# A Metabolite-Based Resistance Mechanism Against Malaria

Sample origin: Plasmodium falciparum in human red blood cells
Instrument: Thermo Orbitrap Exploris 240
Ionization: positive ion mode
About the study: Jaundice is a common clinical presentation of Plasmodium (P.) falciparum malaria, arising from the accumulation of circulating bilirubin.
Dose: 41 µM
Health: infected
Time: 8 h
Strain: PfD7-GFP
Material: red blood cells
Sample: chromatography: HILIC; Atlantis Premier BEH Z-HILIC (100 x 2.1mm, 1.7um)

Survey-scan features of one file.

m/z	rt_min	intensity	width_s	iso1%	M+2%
813.3202	15.22	1.3e5	9	-	-
758.0000	15.22	1.2e5	10	-	-
835.9402	15.22	8.0e4	6	-	-
128.0702	15.22	6.7e4	5	-	-
319.0715	15.24	2.9e5	41	-	-
802.3652	15.24	2.5e5	16	-	-
889.5260	15.24	2.5e5	6	-	-
805.6870	15.24	2.4e5	15	-	-
805.7916	15.24	2.1e5	22	-	-
888.8787	15.24	1.9e5	11	-	-
813.2675	15.24	1.8e5	10	-	-
756.4997	15.24	1.7e5	11	-	-
805.4771	15.24	1.6e5	17	-	-
796.5782	15.24	1.3e5	16	-	-
837.9960	15.25	2.1e5	14	72	-
858.3929	15.25	1.7e5	14	-	-
837.8290	15.25	1.6e5	12	-	-
798.4219	15.25	1.4e5	7	-	-
779.7902	15.25	1.4e5	17	-	-
847.2201	15.25	1.2e5	8	-	-
805.8987	15.25	9.5e4	15	-	-
721.1916	15.27	4.4e5	14	-	-
844.0523	15.27	2.8e5	4	-	-
723.2396	15.27	2.5e5	10	-	-
893.5863	15.27	2.0e5	12	-	-
846.1615	15.27	1.4e5	8	-	-
793.1557	15.27	1.4e5	17	-	-
793.2595	15.27	1.3e5	15	-	-
88.5854	15.27	9.5e4	18	-	-
839.5532	15.28	2.8e5	7	-	-
892.1747	15.28	2.6e5	21	-	-
721.5255	15.28	2.2e5	20	-	-
721.0480	15.28	2.0e5	16	-	-
757.7010	15.28	1.8e5	21	-	-
842.8882	15.28	1.8e5	6	-	-
756.5992	15.28	1.8e5	8	-	-
888.7625	15.28	1.4e5	7	-	-
888.9967	15.28	1.4e5	26	-	-
798.6843	15.28	1.3e5	13	-	-
882.4645	15.28	1.2e5	11	-	-
